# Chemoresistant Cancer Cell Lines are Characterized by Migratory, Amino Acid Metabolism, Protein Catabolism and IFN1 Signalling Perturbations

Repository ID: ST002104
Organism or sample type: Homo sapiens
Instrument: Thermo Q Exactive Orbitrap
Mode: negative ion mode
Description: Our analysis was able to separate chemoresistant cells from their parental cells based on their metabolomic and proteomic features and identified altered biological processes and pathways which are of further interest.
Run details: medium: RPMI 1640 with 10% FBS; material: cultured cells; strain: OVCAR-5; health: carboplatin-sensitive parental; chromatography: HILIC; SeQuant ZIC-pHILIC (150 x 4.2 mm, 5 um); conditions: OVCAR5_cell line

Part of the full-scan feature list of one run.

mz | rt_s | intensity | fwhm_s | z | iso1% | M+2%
393.9666 | 865 | 2.4e5 | 13 | - | - | -
92.9276 | 866 | 2.2e6 | 4 | - | - | -
232.7635 | 866 | 1.8e6 | 11 | - | - | -
210.0024 | 866 | 1.8e6 | 8 | - | - | -
293.9848 | 866 | 8.4e5 | 8 | - | - | -
456.0042 | 866 | 8.3e5 | 11 | - | - | -
713.4719 | 866 | 8.2e5 | 14 | - | - | -
369.9852 | 866 | 7.9e5 | 11 | 1 | 28 | 68
124.0014 | 866 | 7.6e5 | 42 | - | - | -
477.9855 | 866 | 6.8e5 | 10 | - | - | -
197.0007 | 866 | 6.2e5 | 7 | - | - | -
421.9310 | 866 | 6.2e5 | 6 | - | - | -
180.0250 | 866 | 5.9e5 | 9 | - | - | -
211.9996 | 866 | 5.8e5 | 9 | - | - | -
236.7584 | 866 | 5.1e5 | 15 | - | - | -
355.9590 | 866 | 4.5e5 | 8 | - | - | -
245.9966 | 866 | 4.5e5 | 11 | - | - | -
101.9888 | 866 | 4.4e5 | 38 | - | - | -
183.4911 | 866 | 4.1e5 | 9 | - | - | -
343.8786 | 866 | 3.7e5 | 9 | - | - | -
366.9899 | 866 | 3.4e5 | 19 | - | - | -
254.9972 | 866 | 3.1e5 | 10 | - | - | -
412.0141 | 866 | 2.8e5 | 7 | - | - | -
89.0271 | 866 | 2.7e5 | 5 | - | - | -
150.9621 | 866 | 2.5e5 | 14 | - | - | -
142.9960 | 866 | 2.4e5 | 15 | - | - | -
328.0779 | 866 | 2.4e5 | 14 | - | - | -
152.5344 | 866 | 2.3e6 | 12 | - | - | -
188.0205 | 866 | 2.3e6 | 10 | 1 | 18 | 31
234.7609 | 866 | 1.7e6 | 9 | - | - | -
127.0511 | 866 | 8.9e5 | 12 | - | - | -
272.0884 | 866 | 8.3e5 | 14 | - | - | -
249.9949 | 866 | 7.6e5 | 9 | - | - | -
123.0612 | 866 | 7.4e5 | 12 | - | - | -
412.0399 | 866 | 6.7e5 | 10 | - | - | -
351.9610 | 866 | 5.9e5 | 8 | - | - | -
399.9489 | 866 | 5.9e5 | 8 | - | - | -
285.9891 | 866 | 4.0e5 | 10 | - | - | -
261.0724 | 866 | 3.6e5 | 8 | - | - | -
269.9579 | 866 | 3.5e5 | 7 | - | - | -
295.9821 | 866 | 3.0e5 | 8 | - | - | -
149.0331 | 866 | 2.7e5 | 15 | - | - | -
373.0248 | 866 | 2.5e5 | 10 | - | - | -
315.9666 | 867 | 1.4e6 | 9 | - | - | -
154.0620 | 867 | 1.2e6 | 20 | - | - | -
230.7657 | 867 | 9.3e5 | 11 | - | - | -
166.0386 | 867 | 8.8e5 | 10 | - | - | -
389.9716 | 867 | 6.8e5 | 14 | - | - | -
317.9630 | 867 | 5.3e5 | 7 | - | - | -
168.0354 | 867 | 3.8e5 | 9 | - | - | -
140.0327 | 867 | 3.7e5 | 12 | - | - | -
373.9248 | 867 | 3.6e5 | 7 | - | - | -
176.0439 | 867 | 3.3e5 | 15 | - | - | -
611.1437 | 867 | 2.7e5 | 15 | - | - | -
144.9806 | 867 | 2.5e5 | 17 | - | - | -
518.0053 | 867 | 2.5e5 | 8 | - | - | -
176.8253 | 868 | 9.7e5 | 11 | - | - | -
202.0329 | 868 | 6.0e5 | 13 | - | - | -
429.9802 | 868 | 4.2e5 | 9 | - | - | -
245.9790 | 868 | 4.2e5 | 8 | - | - | -
134.8447 | 868 | 3.9e5 | 10 | - | - | -
513.9621 | 868 | 3.8e5 | 8 | - | - | -
351.9427 | 868 | 3.4e5 | 6 | - | - | -
175.8280 | 868 | 3.0e5 | 5 | - | - | -
178.0065 | 868 | 2.9e5 | 5 | - | - | -
132.8472 | 868 | 2.9e5 | 11 | - | - | -
542.8085 | 868 | 2.6e5 | 5 | - | - | -
395.0087 | 868 | 2.5e5 | 10 | - | - | -
436.8436 | 869 | 9.1e5 | 16 | - | - | -
267.9610 | 869 | 7.3e5 | 5 | - | - | -
176.0094 | 869 | 6.6e5 | 11 | - | - | -
222.9153 | 869 | 4.1e5 | 21 | - | - | -
153.0362 | 869 | 4.1e5 | 14 | - | - | -
438.8410 | 869 | 3.4e5 | 15 | - | - | -
132.8811 | 869 | 3.3e5 | 14 | - | - | -
375.9220 | 869 | 2.6e5 | 6 | - | - | -
284.9826 | 869 | 2.4e5 | 14 | - | - | -
458.8256 | 870 | 2.1e6 | 17 | - | - | -
195.8105 | 870 | 2.0e6 | 3 | - | - | -
308.0701 | 870 | 1.6e6 | 13 | - | - | -
199.8047 | 870 | 1.3e6 | 5 | - | - | -
364.0347 | 870 | 1.3e6 | 11 | - | - | -
162.8389 | 870 | 1.2e6 | 3 | - | - | -
407.9987 | 870 | 9.3e5 | 10 | - | - | -
414.8614 | 870 | 7.9e5 | 17 | - | - | -
247.9762 | 870 | 3.7e5 | 5 | - | - | -
465.9567 | 870 | 3.6e5 | 10 | - | - | -
409.9956 | 870 | 3.5e5 | 10 | - | - | -
405.9645 | 870 | 3.2e5 | 14 | - | - | -
467.9534 | 870 | 2.8e5 | 5 | - | - | -
386.0162 | 871 | 2.2e6 | 13 | 1 | 16 | 43
498.8177 | 871 | 8.8e5 | 18 | - | - | -
445.9718 | 871 | 7.2e5 | 11 | - | - | -
97.9729 | 871 | 7.1e5 | 6 | - | - | -
171.8327 | 871 | 7.1e5 | 15 | - | - | -
494.8029 | 871 | 7.0e5 | 16 | - | - | -
604.7824 | 871 | 5.7e5 | 14 | - | - | -
134.8512 | 871 | 4.6e5 | 14 | - | - | -
263.1342 | 871 | 3.4e5 | 38 | - | - | -
136.8733 | 871 | 3.4e5 | 4 | - | - | -
